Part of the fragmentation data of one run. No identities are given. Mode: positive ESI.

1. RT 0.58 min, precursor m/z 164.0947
164.0948	100
121.0531	11

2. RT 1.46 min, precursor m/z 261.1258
261.1260	100
136.0772	41
155.0821	17
205.1360	13
148.0395	8
107.0536	5
233.1309	4
154.0709	2

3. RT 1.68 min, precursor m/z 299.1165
227.0947	100
257.1045	49
239.0917	6
269.1051	5

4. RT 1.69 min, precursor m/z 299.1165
185.0844	100
227.0942	79
184.0818	26
227.0734	20
144.0549	20
168.0574	19
154.0626	18
209.0830	18
207.0686	14
182.0718	13
228.0991	13
186.0588	12
156.0527	9
116.0468	8
158.0704	6
239.0882	5

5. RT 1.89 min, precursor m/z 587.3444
587.3451	100
387.2216	21
301.1387	11
183.0580	10
201.1277	8
401.2379	6
269.1214	4
377.1362	4
306.2019	3
306.2137	3
151.0859	3
385.2522	3
401.6857	3
352.1864	3
388.1124	2
187.1045	2
148.9228	2
370.7950	2
404.8652	2
201.0704	2
385.8124	2
584.5782	1
585.4294	1
401.4267	1
391.2653	1
183.0990	1
207.9629	1
388.2632	1

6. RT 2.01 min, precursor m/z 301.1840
102.0902	100
201.1219	94
101.0424	90
100.0386	50
183.1139	36
165.0971	31
166.1096	26
103.0959	26
283.1374	24
121.0830	16
101.0652	15
283.2664	15
219.1402	11
140.0701	10
138.0876	10
154.0839	9
168.0999	8
201.9300	8
154.1053	8
100.1086	7
122.9934	6
102.1348	6
201.1721	4
284.0517	4

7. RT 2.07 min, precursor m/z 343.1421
269.1057	100
254.0839	46
270.1087	17
268.0955	16
311.1130	15
183.0702	14
226.0859	13
296.0943	11
198.0914	8
227.0921	8
297.0964	7
166.0343	6
312.1226	4
184.0704	4

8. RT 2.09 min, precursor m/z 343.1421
311.1151	100
269.1061	74
343.1443	48
296.0930	22
312.1186	10
279.0906	9
254.0815	7
311.7923	5
183.0660	5
269.2540	5
311.0700	5

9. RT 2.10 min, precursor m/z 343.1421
269.1058	100
254.0800	24
296.0940	17
226.0876	9
268.0965	7
269.0771	6
253.0674	6
311.1126	5
297.0964	4
238.0520	4
211.0605	4

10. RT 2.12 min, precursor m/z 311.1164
269.1049	100
311.1165	81
254.0797	11
211.0584	6
268.0986	6
270.1090	5

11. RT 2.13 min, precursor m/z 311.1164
269.1050	100
254.0822	54
226.0858	53
183.0728	12
237.0759	11
270.1068	10
156.0516	10
184.0714	9
238.0790	8
198.0942	4

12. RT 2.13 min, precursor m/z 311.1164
184.0764	100
183.0690	97
156.0569	58
198.0917	50
182.0651	22
129.0449	17
184.0493	17
238.0850	13
214.0948	12
184.1096	9
171.0801	8
166.0384	8
269.1005	8
225.0744	5
113.0165	5
170.0775	5
114.0372	5
184.1347	4
183.8903	4
165.1079	4

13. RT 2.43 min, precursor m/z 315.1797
163.0737	100
177.0877	53
169.0967	30
164.0798	26
207.0982	18
169.1100	15
253.1464	9
271.1205	8
207.1182	6

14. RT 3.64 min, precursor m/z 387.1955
387.1960	100
331.1318	64
175.0150	11
332.1409	8
176.0207	4

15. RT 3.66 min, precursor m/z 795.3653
795.3655	100
409.1763	26
410.1804	5
756.2417	3
409.2822	2
359.2078	2
387.2018	2
790.3794	2
793.3496	2
756.2771	2
792.6439	1
769.9338	1
407.0185	1
791.5519	1

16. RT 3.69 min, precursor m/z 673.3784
283.1539	100
359.2058	39
207.0997	38
177.0898	5
360.2054	5

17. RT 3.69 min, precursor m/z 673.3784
207.1011	100
177.0891	76
283.1526	27
208.1018	15
178.0910	6

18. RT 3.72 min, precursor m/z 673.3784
359.2062	100
673.3787	94
283.1535	40
360.2093	23
348.9857	6
208.1020	6

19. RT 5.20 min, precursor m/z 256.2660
256.2668	100
207.9854	4
186.1909	3

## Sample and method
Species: Salinispora oceanensis
Mass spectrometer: 6520 Quadrupole Time-of-Flight LC/MS
Medium: A1 medium
Strain: CNY_673
Time: day 12
Extract: ethyl acetate
Setting: isolation site: Madeira Islands
Study: Salinispora chemotyping project
